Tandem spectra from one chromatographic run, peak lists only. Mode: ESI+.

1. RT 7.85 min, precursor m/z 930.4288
m/z:
228.1036 309.1448 309.1903 311.1461 484.1409 515.5361 614.1957 616.1754 617.1771 618.1789 717.0897 734.9677 770.0744 778.8416 806.5540 839.1496 854.8339 876.6164
Intensity:
99 101 135 110 127 107 133 1000 254 97 114 107 105 95 88 95 101 120

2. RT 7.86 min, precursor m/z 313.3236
m/z:
99.9912 142.1591 159.8929 172.1699 177.9538 181.0974 196.9366 231.0921 237.9124 241.1187 241.1897 243.1253 245.9730 272.9295 277.9200 296.0835 311.1566 313.3195
Intensity:
123 116 130 242 176 132 130 116 201 114 135 121 126 116 121 183 142 1000

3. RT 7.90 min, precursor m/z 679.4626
m/z:
337.7208 368.0519 428.0315 519.1259 521.1310 537.9753 558.1707 593.1508 594.1829 616.1761 617.1746 618.1784 635.6501 654.1757 655.1802 655.6239 656.1719 679.4576
Intensity:
154 159 159 186 541 152 161 205 186 521 589 235 149 249 279 147 1000 582

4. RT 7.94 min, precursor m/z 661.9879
m/z:
242.1025 275.9926 308.1416 341.1086 403.0243 498.1575 525.1561 557.1667 558.1575 559.1675 582.0393 616.1809 617.1779 618.1779 619.1818 621.1925 641.5041 659.9824
Intensity:
91 97 91 91 97 155 95 176 354 273 109 153 740 1000 297 94 105 269

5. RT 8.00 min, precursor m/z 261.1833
m/z:
98.0700 99.0759 115.1012 125.0953 128.1067 135.1296 142.1223 161.1324 175.8997 185.1783 189.0873 197.1751 198.1858 200.1443 203.1407 215.1885 218.9695 261.1821
Intensity:
129 158 279 119 630 129 609 204 164 1000 158 114 123 118 162 125 119 389

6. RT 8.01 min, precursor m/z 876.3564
m/z:
107.9672 304.1093 357.1531 382.1429 399.2813 439.9967 467.2096 468.2641 614.1718 615.1754 616.1740 617.1776 618.1739 622.0140 657.9496 710.4598 736.7387 813.1296
Intensity:
135 145 135 119 149 121 119 145 275 121 1000 592 154 130 168 121 145 128

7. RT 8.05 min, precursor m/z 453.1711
m/z:
195.1142 204.9337 207.8758 211.1424 260.9903 273.1039 313.1998 367.0905 371.1281 386.0902 387.2525 397.7003 407.2022 411.0182 419.2861 423.1210 434.3129 434.9767
Intensity:
651 711 856 626 904 747 735 867 675 1000 735 626 711 663 626 675 927 976

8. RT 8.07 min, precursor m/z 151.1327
m/z:
91.0540 107.0706 108.0789 109.0307 116.9326 117.0618 119.0719 120.0805 121.0878 122.0963 128.0238 134.0964 135.1042 136.1053 137.1113 139.0630 149.1262 151.1306
Intensity:
25 21 23 24 18 22 29 165 24 36 18 452 1000 97 22 19 21 190

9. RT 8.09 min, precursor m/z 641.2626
m/z:
291.2273 296.1145 297.1222 325.1994 336.9459 355.1246 356.1391 371.1894 403.4479 429.3089 464.0104 520.2921 532.2029 568.6970 576.8750 616.1747 638.1665 641.2643
Intensity:
271 329 257 276 281 476 257 295 362 271 281 286 262 314 262 405 276 1000

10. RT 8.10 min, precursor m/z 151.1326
m/z:
91.0521 95.0818 96.0799 104.0498 107.0757 118.0630 119.0728 120.0808 121.0748 122.0930 132.0108 133.0877 134.0965 135.0463 135.1039 136.1053 148.1113 151.1312
Intensity:
27 16 25 27 27 19 18 81 24 31 19 18 392 17 1000 101 27 252

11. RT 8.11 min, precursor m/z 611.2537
m/z:
116.9541 202.9868 273.1236 314.1020 328.1236 434.1096 451.1977 478.4174 489.1152 496.1593 514.0734 541.1456 554.1344 555.1699 556.1771 557.1631 559.7388 565.3322
Intensity:
232 174 197 165 183 165 191 171 171 304 168 270 194 1000 594 780 180 177

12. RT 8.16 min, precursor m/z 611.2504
m/z:
181.1030 280.9940 311.1496 361.1282 428.9706 446.1671 476.1809 496.1472 510.4472 520.1465 555.1670 556.1647 557.0487 557.1624 561.3454 577.3097 590.4377 608.4216
Intensity:
116 148 118 122 130 116 140 134 184 138 1000 359 154 419 132 122 118 124

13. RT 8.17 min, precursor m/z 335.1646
m/z:
147.0603 151.1109 157.1043 176.1452 184.0854 214.1722 225.1168 250.9135 258.1526 277.9964 281.1976 299.2127 310.9391 312.1861 315.2387 320.1516 331.2255 335.1635
Intensity:
99 90 141 90 90 100 96 94 96 87 105 122 97 97 100 87 91 1000

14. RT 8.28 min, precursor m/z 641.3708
m/z:
87.0446 170.0214 217.0289 246.0417 284.9612 352.9756 389.1659 431.0507 465.3323 466.3390 503.0375 545.1635 557.3776 562.0087 611.2037 622.4478 629.2038 641.3629
Intensity:
122 87 88 89 84 84 84 89 83 206 85 102 83 84 87 95 103 1000

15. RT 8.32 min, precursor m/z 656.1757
m/z:
498.1432 517.1282 543.1356 556.1631 557.1592 558.1643 559.1643 562.7988 564.3389 614.1836 615.1868 616.1733 616.3284 616.4479 616.4996 617.1750 618.1781 634.1877
Intensity:
23 19 36 28 312 78 31 20 25 99 49 1000 19 25 19 398 92 39

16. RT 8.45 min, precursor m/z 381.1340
m/z:
101.9490 149.0565 207.1820 247.0574 254.9268 263.0746 276.2009 287.1492 305.0819 343.0152 345.6890 351.0229 351.9930 352.1050 361.1738 364.2762 365.2567 381.1307
Intensity:
72 138 71 70 67 89 63 62 82 67 80 79 74 64 65 65 77 1000

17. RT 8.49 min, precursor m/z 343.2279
m/z:
138.0533 163.0774 217.1974 222.1261 249.0415 259.9529 276.9556 295.1974 300.1625 302.0826 309.1801 314.2715 318.1750 320.7503 323.0855 323.2286 341.2070 343.2252
Intensity:
101 115 96 101 99 120 99 115 122 84 92 80 96 128 84 141 310 1000

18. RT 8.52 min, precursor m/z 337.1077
m/z:
109.1035 130.9315 133.0969 137.0986 139.1123 155.1052 187.1439 215.1579 222.8949 226.9871 280.1442 284.9916 303.2325 304.7275 331.2222 334.0880 335.2142 337.1049
Intensity:
68 54 52 50 49 62 52 54 59 56 50 67 50 58 52 58 72 1000

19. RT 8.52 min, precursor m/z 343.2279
m/z:
129.9541 154.9306 165.0832 183.1201 198.9160 224.9349 228.0768 241.0725 252.8720 267.9258 302.0860 305.1092 313.2069 320.0414 323.2393 332.1194 341.2114 343.2230
Intensity:
107 148 105 105 94 109 96 112 96 105 112 114 201 141 98 96 166 1000

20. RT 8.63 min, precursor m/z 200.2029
m/z:
101.9511 102.0875 114.0922 114.9580 115.9577 140.9645 148.0636 154.0166 156.8902 158.9206 160.9578 163.9779 166.0615 168.0835 172.0882 176.9783 178.1213 200.2003
Intensity:
63 81 74 64 65 71 78 66 70 64 92 77 93 80 67 133 73 1000

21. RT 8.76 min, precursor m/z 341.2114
m/z:
101.9502 105.0344 138.1304 150.1340 207.2106 211.1423 213.1889 215.1169 218.9518 220.9647 228.0286 237.8971 246.9791 248.1753 265.1319 271.1275 294.2816 315.2104
Intensity:
864 985 894 697 879 970 909 697 712 1000 743 925 727 894 864 925 879 894

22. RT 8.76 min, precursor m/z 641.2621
m/z:
147.0289 176.0739 255.0888 279.1022 301.1734 329.9611 344.1758 371.1606 385.1873 386.1843 387.0526 387.1794 404.1981 430.1841 602.0228 622.0382 623.2623 641.2674
Intensity:
436 423 397 391 442 385 660 436 449 1000 423 385 500 385 487 532 391 526

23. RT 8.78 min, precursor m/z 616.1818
m/z:
352.9008 466.8870 497.1344 498.1521 499.1542 514.4434 543.1409 544.1553 555.1697 556.1727 557.1619 558.1661 559.1691 561.6662 576.8939 601.1376 614.1810 616.1746
Intensity:
26 28 36 92 33 28 37 108 73 38 902 353 83 32 27 53 129 1000

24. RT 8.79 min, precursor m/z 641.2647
m/z:
167.0708 220.1018 290.9216 309.1285 337.1029 344.1723 370.1568 386.1840 388.1615 390.1755 430.1734 433.1812 473.0998 545.5864 554.2435 602.0201 609.2251 641.2557
Intensity:
384 452 418 542 384 469 593 424 407 378 1000 373 373 418 401 384 514 870

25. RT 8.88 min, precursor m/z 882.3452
m/z:
296.9506 305.2140 436.1603 464.9024 548.1788 557.1516 614.2034 614.6721 616.1738 617.1784 618.1827 681.9686 711.0699 753.3118 760.4130 781.7828 822.7144 882.3396
Intensity:
128 152 154 124 154 133 135 124 1000 323 152 128 116 124 112 131 121 121

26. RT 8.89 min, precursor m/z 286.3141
m/z:
130.9997 132.1033 136.1262 155.1051 159.0811 184.1718 203.1399 206.9958 211.0788 228.9702 233.0972 243.2071 245.0469 247.0229 249.1764 258.2293 261.2183 269.1895
Intensity:
376 429 383 436 429 383 362 450 443 423 1000 712 497 369 410 362 429 597

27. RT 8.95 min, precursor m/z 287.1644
m/z:
105.0650 123.0802 142.9956 178.9323 183.1101 197.1767 198.9131 201.0069 208.9158 230.0436 246.9980 257.0507 262.1490 267.1705 281.8623 284.2932 285.2806 287.1613
Intensity:
131 127 101 101 98 98 101 131 129 98 129 122 105 110 101 99 96 1000

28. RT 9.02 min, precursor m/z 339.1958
m/z:
135.0047 195.1336 199.1461 213.8578 261.1639 268.0788 270.9769 276.9191 284.2965 291.9069 295.1837 301.9545 317.3624 319.2265 337.1081 337.1761 337.2236 339.1913
Intensity:
105 106 105 105 149 94 114 97 117 99 95 99 119 105 295 121 94 1000

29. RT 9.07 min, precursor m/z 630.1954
m/z:
203.9179 219.1403 256.0624 343.2216 354.2331 392.8257 474.7896 481.0458 548.0157 557.1635 558.1680 571.1868 574.0820 591.1829 622.0408 623.0042 628.1864 630.1943
Intensity:
151 115 113 115 115 126 107 171 124 431 288 203 141 122 139 130 113 1000

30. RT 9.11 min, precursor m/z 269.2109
m/z:
101.9912 113.9646 121.1098 122.0908 134.9978 153.0695 168.0033 168.0966 169.0963 183.1254 183.9720 188.9177 197.7696 199.1574 206.9415 211.9703 238.1213 269.2097
Intensity:
99 96 95 111 83 91 106 98 85 90 98 87 103 83 103 101 115 1000

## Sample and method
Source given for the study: mixed oral bacterial isolates
Acquired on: maXis
Material: biofilm extract
Title: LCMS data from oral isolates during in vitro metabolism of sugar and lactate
